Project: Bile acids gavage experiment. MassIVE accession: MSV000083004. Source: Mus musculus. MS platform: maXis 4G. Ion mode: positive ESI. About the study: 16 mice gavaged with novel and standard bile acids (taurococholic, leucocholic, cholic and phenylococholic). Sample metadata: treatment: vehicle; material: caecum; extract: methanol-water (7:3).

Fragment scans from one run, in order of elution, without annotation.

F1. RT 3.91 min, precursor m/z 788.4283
BEGIN PEAKS
#1 [517.276,100]
#2 [419.229,74]
#3 [272.161,68]
#4 [370.206,64]
#5 [788.433,52]
#6 [518.282,36]
#7 [489.274,28]
#8 [299.171,28]
#9 [242.150,28]
#10 [228.136,25]
END PEAKS

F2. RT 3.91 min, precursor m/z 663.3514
BEGIN PEAKS
#1 [215.135,100]
#2 [229.156,22]
#3 [136.074,12]
#4 [216.135,11]
#5 [213.154,10]
#6 [235.108,10]
#7 [201.122,9]
#8 [330.158,9]
#9 [86.099,9]
#10 [268.164,9]
END PEAKS

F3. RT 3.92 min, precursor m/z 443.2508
BEGIN PEAKS
#1 [250.141,100]
#2 [137.059,99]
#3 [206.115,85]
#4 [267.166,41]
#5 [179.069,32]
#6 [295.196,20]
#7 [107.049,17]
#8 [251.140,15]
#9 [138.061,12]
#10 [180.101,11]
END PEAKS

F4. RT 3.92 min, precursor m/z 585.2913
BEGIN PEAKS
#1 [166.048,100]
#2 [215.136,42]
#3 [295.166,30]
#4 [201.121,27]
#5 [199.179,25]
#6 [180.100,22]
#7 [243.131,22]
#8 [136.075,21]
#9 [185.163,20]
#10 [110.073,19]
END PEAKS

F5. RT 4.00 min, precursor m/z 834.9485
BEGIN PEAKS
#1 [834.949,100]
#2 [741.380,29]
#3 [529.346,28]
#4 [670.338,20]
#5 [542.279,19]
#6 [199.178,19]
#7 [401.284,18]
#8 [288.201,16]
#9 [227.177,15]
#10 [471.239,15]
END PEAKS

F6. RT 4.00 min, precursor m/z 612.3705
BEGIN PEAKS
#1 [242.148,100]
#2 [185.129,99]
#3 [157.134,97]
#4 [355.232,68]
#5 [454.305,57]
#6 [270.182,53]
#7 [327.239,45]
#8 [341.214,33]
#9 [86.098,21]
#10 [356.229,18]
END PEAKS

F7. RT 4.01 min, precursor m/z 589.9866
BEGIN PEAKS
#1 [200.139,100]
#2 [263.136,26]
#3 [86.099,23]
#4 [201.124,22]
#5 [228.136,20]
#6 [110.072,20]
#7 [183.115,20]
#8 [215.137,18]
#9 [243.138,14]
#10 [329.175,14]
END PEAKS

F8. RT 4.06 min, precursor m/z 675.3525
BEGIN PEAKS
#1 [348.142,100]
#2 [313.105,77]
#3 [295.093,69]
#4 [197.127,42]
#5 [215.136,27]
#6 [349.141,24]
#7 [187.144,23]
#8 [331.114,20]
#9 [221.127,20]
#10 [673.269,16]
END PEAKS

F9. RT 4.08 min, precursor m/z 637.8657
BEGIN PEAKS
#1 [227.174,100]
#2 [199.180,56]
#3 [326.241,54]
#4 [425.310,22]
#5 [228.176,15]
#6 [213.159,13]
#7 [327.246,11]
#8 [199.145,11]
#9 [86.098,10]
#10 [263.143,10]
END PEAKS

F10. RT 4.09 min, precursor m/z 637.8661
BEGIN PEAKS
#1 [227.174,100]
#2 [326.243,48]
#3 [199.180,46]
#4 [425.309,15]
#5 [199.142,14]
#6 [228.176,14]
#7 [86.097,13]
#8 [200.185,11]
#9 [263.133,11]
#10 [136.076,9]
END PEAKS

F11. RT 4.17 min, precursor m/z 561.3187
BEGIN PEAKS
#1 [333.179,100]
#2 [192.102,61]
#3 [215.137,56]
#4 [305.185,48]
#5 [187.142,41]
#6 [183.149,32]
#7 [446.265,29]
#8 [229.158,23]
#9 [287.141,22]
#10 [104.054,21]
END PEAKS

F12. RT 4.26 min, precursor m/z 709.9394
BEGIN PEAKS
#1 [214.117,100]
#2 [327.200,52]
#3 [244.164,41]
#4 [299.206,19]
#5 [215.123,16]
#6 [547.337,12]
#7 [186.122,10]
#8 [546.835,10]
#9 [245.168,10]
#10 [325.184,9]
END PEAKS

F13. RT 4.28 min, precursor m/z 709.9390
BEGIN PEAKS
#1 [214.118,100]
#2 [327.201,49]
#3 [244.164,34]
#4 [299.208,31]
#5 [546.840,20]
#6 [263.135,11]
#7 [215.117,9]
#8 [453.248,9]
#9 [86.098,9]
#10 [328.205,8]
END PEAKS

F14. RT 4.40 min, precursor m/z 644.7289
BEGIN PEAKS
#1 [244.164,100]
#2 [212.103,67]
#3 [640.441,44]
#4 [546.848,31]
#5 [296.193,29]
#6 [357.244,28]
#7 [569.400,26]
#8 [201.121,26]
#9 [325.186,22]
#10 [86.098,21]
END PEAKS

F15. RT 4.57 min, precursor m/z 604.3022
BEGIN PEAKS
#1 [313.176,100]
#2 [303.169,96]
#3 [341.169,87]
#4 [263.138,82]
#5 [187.070,47]
#6 [244.090,47]
#7 [329.180,38]
#8 [357.180,34]
#9 [488.239,32]
#10 [391.238,30]
END PEAKS

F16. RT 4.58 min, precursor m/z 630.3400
BEGIN PEAKS
#1 [185.164,100]
#2 [213.159,33]
#3 [218.147,20]
#4 [86.097,19]
#5 [418.264,13]
#6 [529.200,12]
#7 [110.070,11]
#8 [546.323,10]
#9 [186.168,9]
#10 [328.184,9]
END PEAKS

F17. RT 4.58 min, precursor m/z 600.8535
BEGIN PEAKS
#1 [244.091,100]
#2 [313.174,55]
#3 [263.137,49]
#4 [341.166,44]
#5 [329.176,40]
#6 [357.177,40]
#7 [187.071,35]
#8 [159.077,28]
#9 [428.217,27]
#10 [242.149,24]
END PEAKS

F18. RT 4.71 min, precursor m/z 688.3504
BEGIN PEAKS
#1 [201.123,100]
#2 [159.092,62]
#3 [229.120,51]
#4 [616.358,28]
#5 [415.199,26]
#6 [530.229,24]
#7 [503.284,22]
#8 [202.127,17]
#9 [147.111,15]
#10 [302.112,14]
END PEAKS

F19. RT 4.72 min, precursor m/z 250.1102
BEGIN PEAKS
#1 [134.047,100]
#2 [182.049,94]
#3 [165.021,25]
#4 [150.000,14]
#5 [183.055,14]
#6 [167.025,12]
#7 [194.051,11]
#8 [107.037,10]
#9 [105.068,7]
#10 [184.045,5]
END PEAKS

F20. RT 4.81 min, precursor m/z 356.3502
BEGIN PEAKS
#1 [356.350,100]
#2 [200.201,26]
#3 [202.215,20]
#4 [184.205,11]
#5 [201.203,4]
#6 [198.182,2]
#7 [97.102,2]
#8 [185.206,2]
#9 [131.087,1]
#10 [203.215,1]
END PEAKS

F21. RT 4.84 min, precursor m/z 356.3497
BEGIN PEAKS
#1 [356.350,100]
#2 [200.200,28]
#3 [202.215,16]
#4 [184.206,6]
#5 [201.204,6]
#6 [198.185,2]
#7 [185.212,1]
#8 [131.086,1]
#9 [137.058,1]
#10 [105.072,1]
END PEAKS

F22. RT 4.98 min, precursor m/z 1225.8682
BEGIN PEAKS
#1 [817.581,100]
#2 [818.583,52]
#3 [373.272,31]
#4 [391.283,27]
#5 [819.588,15]
#6 [409.293,14]
#7 [355.262,9]
#8 [374.275,8]
#9 [392.285,7]
#10 [410.296,3]
END PEAKS

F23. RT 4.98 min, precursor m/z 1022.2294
BEGIN PEAKS
#1 [373.271,100]
#2 [391.281,56]
#3 [817.580,52]
#4 [355.261,33]
#5 [818.586,29]
#6 [374.275,25]
#7 [409.292,24]
#8 [392.285,14]
#9 [356.266,11]
#10 [819.592,7]
END PEAKS

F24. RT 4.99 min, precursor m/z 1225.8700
BEGIN PEAKS
#1 [817.581,100]
#2 [818.584,53]
#3 [373.271,50]
#4 [391.282,39]
#5 [409.293,16]
#6 [355.262,15]
#7 [374.274,15]
#8 [819.588,14]
#9 [392.285,10]
#10 [410.296,4]
END PEAKS

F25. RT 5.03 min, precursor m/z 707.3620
BEGIN PEAKS
#1 [593.330,100]
#2 [344.169,42]
#3 [292.116,30]
#4 [343.163,30]
#5 [468.247,29]
#6 [415.181,27]
#7 [361.282,27]
#8 [594.332,24]
#9 [592.318,21]
#10 [591.322,19]
END PEAKS

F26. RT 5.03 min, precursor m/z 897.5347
BEGIN PEAKS
#1 [373.272,100]
#2 [355.261,60]
#3 [379.296,33]
#4 [374.273,32]
#5 [371.262,18]
#6 [356.270,16]
#7 [380.293,15]
#8 [391.287,12]
#9 [213.160,8]
#10 [263.145,8]
END PEAKS

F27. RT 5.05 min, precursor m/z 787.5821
BEGIN PEAKS
#1 [379.293,100]
#2 [361.284,46]
#3 [380.296,23]
#4 [362.288,12]
#5 [344.258,6]
#6 [381.299,5]
#7 [273.182,2]
#8 [363.290,2]
END PEAKS

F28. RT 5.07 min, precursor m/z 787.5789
BEGIN PEAKS
#1 [379.293,100]
#2 [361.284,57]
#3 [380.294,24]
#4 [362.284,11]
#5 [365.318,4]
#6 [381.302,4]
#7 [136.077,4]
#8 [120.080,4]
#9 [379.246,4]
#10 [295.224,3]
END PEAKS

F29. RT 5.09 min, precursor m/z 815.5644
BEGIN PEAKS
#1 [353.245,100]
#2 [373.272,66]
#3 [389.269,62]
#4 [355.260,57]
#5 [371.256,52]
#6 [407.279,39]
#7 [390.269,20]
#8 [354.248,17]
#9 [372.261,17]
#10 [408.283,14]
END PEAKS

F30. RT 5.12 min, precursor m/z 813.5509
BEGIN PEAKS
#1 [389.268,100]
#2 [371.255,63]
#3 [353.247,52]
#4 [355.259,37]
#5 [407.280,34]
#6 [512.264,24]
#7 [354.246,21]
#8 [373.270,20]
#9 [86.098,13]
#10 [130.067,13]
END PEAKS

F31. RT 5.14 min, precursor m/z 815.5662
BEGIN PEAKS
#1 [373.272,100]
#2 [355.261,87]
#3 [391.282,45]
#4 [374.275,20]
#5 [356.265,19]
#6 [337.251,11]
#7 [392.285,9]
#8 [371.257,3]
#9 [389.267,3]
#10 [343.261,3]
END PEAKS

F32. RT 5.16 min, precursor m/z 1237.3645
BEGIN PEAKS
#1 [817.583,100]
#2 [818.588,55]
#3 [426.320,54]
#4 [839.560,50]
#5 [391.282,36]
#6 [840.567,31]
#7 [373.272,24]
#8 [819.592,17]
#9 [431.269,15]
#10 [427.323,14]
END PEAKS

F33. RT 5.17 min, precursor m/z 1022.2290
BEGIN PEAKS
#1 [391.282,100]
#2 [817.581,58]
#3 [373.271,50]
#4 [818.582,29]
#5 [392.285,26]
#6 [374.275,14]
#7 [819.588,10]
#8 [355.260,9]
#9 [393.291,4]
#10 [375.278,3]
END PEAKS

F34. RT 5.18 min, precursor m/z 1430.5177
BEGIN PEAKS
#1 [817.581,100]
#2 [818.582,54]
#3 [819.586,14]
#4 [391.284,10]
#5 [392.285,6]
#6 [820.586,4]
#7 [373.274,4]
#8 [1226.889,2]
#9 [426.323,2]
END PEAKS

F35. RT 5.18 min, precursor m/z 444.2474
BEGIN PEAKS
#1 [138.091,100]
#2 [251.177,33]
#3 [207.149,20]
#4 [122.060,13]
#5 [139.094,12]
#6 [252.177,8]
#7 [140.109,7]
#8 [235.140,7]
#9 [208.154,4]
#10 [105.072,4]
END PEAKS

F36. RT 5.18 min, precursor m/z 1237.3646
BEGIN PEAKS
#1 [391.283,100]
#2 [817.587,97]
#3 [839.566,75]
#4 [426.319,72]
#5 [818.584,68]
#6 [840.565,42]
#7 [392.285,21]
#8 [431.270,20]
#9 [355.262,19]
#10 [841.562,17]
END PEAKS

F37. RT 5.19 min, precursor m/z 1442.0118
BEGIN PEAKS
#1 [817.583,100]
#2 [839.570,66]
#3 [426.321,42]
#4 [818.592,38]
#5 [840.577,29]
#6 [819.589,23]
#7 [391.269,14]
#8 [841.568,14]
#9 [373.263,12]
#10 [834.589,10]
END PEAKS

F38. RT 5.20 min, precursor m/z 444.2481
BEGIN PEAKS
#1 [138.091,100]
#2 [251.176,38]
#3 [207.147,16]
#4 [139.097,13]
#5 [122.057,12]
#6 [228.046,12]
#7 [124.076,11]
#8 [252.180,9]
#9 [235.145,7]
#10 [140.103,7]
END PEAKS

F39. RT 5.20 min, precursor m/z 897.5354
BEGIN PEAKS
#1 [355.260,100]
#2 [373.271,83]
#3 [391.280,22]
#4 [374.277,20]
#5 [356.259,16]
#6 [371.251,11]
#7 [372.261,11]
#8 [389.267,8]
#9 [453.227,7]
#10 [341.302,7]
END PEAKS

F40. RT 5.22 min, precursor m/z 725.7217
BEGIN PEAKS
#1 [235.106,100]
#2 [263.101,46]
#3 [300.120,19]
#4 [613.298,14]
#5 [236.110,10]
#6 [282.112,10]
#7 [167.068,9]
#8 [613.336,9]
#9 [273.184,7]
#10 [300.093,7]
END PEAKS

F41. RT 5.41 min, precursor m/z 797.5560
BEGIN PEAKS
#1 [355.261,100]
#2 [373.272,58]
#3 [356.264,36]
#4 [374.272,14]
#5 [389.264,14]
#6 [180.101,10]
#7 [389.236,10]
#8 [504.174,8]
#9 [391.204,7]
#10 [145.100,6]
END PEAKS

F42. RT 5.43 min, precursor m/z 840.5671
BEGIN PEAKS
#1 [431.274,100]
#2 [432.291,25]
#3 [177.052,16]
#4 [129.104,14]
#5 [229.155,14]
#6 [374.273,13]
#7 [449.289,12]
#8 [243.127,11]
#9 [180.097,9]
#10 [159.091,9]
END PEAKS

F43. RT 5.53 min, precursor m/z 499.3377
BEGIN PEAKS
#1 [499.337,100]
#2 [413.259,11]
#3 [162.055,10]
#4 [209.113,8]
#5 [497.300,8]
#6 [191.137,7]
#7 [464.283,6]
#8 [105.073,6]
#9 [190.050,5]
#10 [367.247,5]
END PEAKS

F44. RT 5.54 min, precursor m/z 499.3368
BEGIN PEAKS
#1 [499.336,100]
#2 [355.267,12]
#3 [497.281,11]
#4 [209.116,10]
#5 [162.059,8]
#6 [180.090,7]
#7 [163.078,6]
#8 [313.115,6]
#9 [414.266,5]
#10 [237.226,5]
END PEAKS

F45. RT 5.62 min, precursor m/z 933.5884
BEGIN PEAKS
#1 [617.329,100]
#2 [618.331,37]
#3 [313.150,14]
#4 [615.313,8]
#5 [619.335,8]
#6 [325.149,7]
#7 [315.164,5]
#8 [616.316,4]
#9 [314.153,3]
#10 [327.166,2]
END PEAKS

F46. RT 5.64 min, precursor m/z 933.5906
BEGIN PEAKS
#1 [617.329,100]
#2 [618.332,37]
#3 [615.314,32]
#4 [619.341,16]
#5 [616.314,14]
#6 [313.150,11]
#7 [325.149,11]
#8 [315.164,4]
#9 [620.345,4]
#10 [327.169,3]
END PEAKS

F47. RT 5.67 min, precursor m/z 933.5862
BEGIN PEAKS
#1 [617.327,100]
#2 [615.313,85]
#3 [618.332,43]
#4 [616.312,35]
#5 [619.339,34]
#6 [313.151,23]
#7 [315.166,19]
#8 [325.151,17]
#9 [620.343,10]
#10 [327.165,7]
END PEAKS

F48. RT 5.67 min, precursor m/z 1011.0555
BEGIN PEAKS
#1 [617.329,100]
#2 [618.330,38]
#3 [619.346,34]
#4 [615.313,18]
#5 [616.319,13]
#6 [620.343,12]
#7 [356.182,6]
#8 [596.336,5]
#9 [621.332,5]
#10 [595.342,4]
END PEAKS

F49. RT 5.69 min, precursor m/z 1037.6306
BEGIN PEAKS
#1 [617.332,100]
#2 [615.315,80]
#3 [618.335,33]
#4 [619.340,32]
#5 [616.328,23]
#6 [649.258,22]
#7 [313.147,21]
#8 [208.062,18]
#9 [522.164,13]
#10 [648.253,13]
END PEAKS

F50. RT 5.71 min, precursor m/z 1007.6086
BEGIN PEAKS
#1 [617.333,100]
#2 [615.309,66]
#3 [618.330,61]
#4 [616.325,41]
#5 [619.344,29]
#6 [325.151,13]
#7 [313.155,13]
#8 [620.332,9]
#9 [617.212,8]
#10 [515.321,8]
END PEAKS

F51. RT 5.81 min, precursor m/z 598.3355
BEGIN PEAKS
#1 [162.055,100]
#2 [208.060,59]
#3 [190.050,51]
#4 [180.101,29]
#5 [163.060,14]
#6 [337.242,11]
#7 [181.106,10]
#8 [191.054,6]
#9 [209.062,5]
#10 [355.260,4]
END PEAKS

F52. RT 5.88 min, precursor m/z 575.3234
BEGIN PEAKS
#1 [271.177,100]
#2 [299.173,51]
#3 [272.181,27]
#4 [206.094,16]
#5 [172.116,16]
#6 [319.182,14]
#7 [116.074,12]
#8 [345.159,12]
#9 [229.154,11]
#10 [258.129,11]
END PEAKS

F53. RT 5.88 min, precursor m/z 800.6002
BEGIN PEAKS
#1 [413.265,100]
#2 [391.283,71]
#3 [373.272,37]
#4 [392.287,20]
#5 [414.270,16]
#6 [355.262,13]
#7 [374.275,11]
#8 [309.256,4]
#9 [431.276,3]
#10 [356.266,3]
END PEAKS

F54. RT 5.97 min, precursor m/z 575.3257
BEGIN PEAKS
#1 [271.179,100]
#2 [299.175,41]
#3 [319.182,22]
#4 [272.181,21]
#5 [172.116,19]
#6 [206.100,10]
#7 [158.097,8]
#8 [412.256,7]
#9 [300.176,7]
#10 [116.072,6]
END PEAKS

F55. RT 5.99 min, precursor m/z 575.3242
BEGIN PEAKS
#1 [271.178,100]
#2 [299.172,35]
#3 [172.118,20]
#4 [229.152,17]
#5 [272.182,15]
#6 [300.175,12]
#7 [412.258,12]
#8 [319.181,10]
#9 [206.104,9]
#10 [347.175,9]
END PEAKS

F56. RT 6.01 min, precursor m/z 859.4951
BEGIN PEAKS
#1 [437.190,100]
#2 [438.194,31]
#3 [468.305,13]
#4 [445.303,9]
#5 [439.198,4]
#6 [469.313,3]
END PEAKS

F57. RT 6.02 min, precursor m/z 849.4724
BEGIN PEAKS
#1 [437.191,100]
#2 [438.194,21]
#3 [415.206,10]
#4 [119.086,8]
#5 [281.139,5]
#6 [416.210,5]
#7 [439.189,2]
#8 [480.245,2]
#9 [135.078,2]
END PEAKS

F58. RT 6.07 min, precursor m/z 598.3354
BEGIN PEAKS
#1 [162.055,100]
#2 [208.060,68]
#3 [190.049,55]
#4 [355.261,44]
#5 [209.063,15]
#6 [146.059,13]
#7 [356.260,9]
#8 [191.054,9]
#9 [192.067,8]
#10 [163.060,7]
END PEAKS

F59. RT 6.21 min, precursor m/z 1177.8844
BEGIN PEAKS
#1 [785.591,100]
#2 [357.276,96]
#3 [786.594,57]
#4 [375.287,48]
#5 [358.279,26]
#6 [787.596,14]
#7 [376.290,12]
#8 [767.580,12]
#9 [393.297,7]
#10 [768.584,6]
END PEAKS

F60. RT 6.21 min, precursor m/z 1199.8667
BEGIN PEAKS
#1 [807.573,100]
#2 [415.279,83]
#3 [808.576,52]
#4 [416.283,23]
#5 [809.580,14]
#6 [433.290,13]
#7 [434.293,4]
#8 [417.285,3]
#9 [786.594,3]
#10 [410.324,3]
END PEAKS
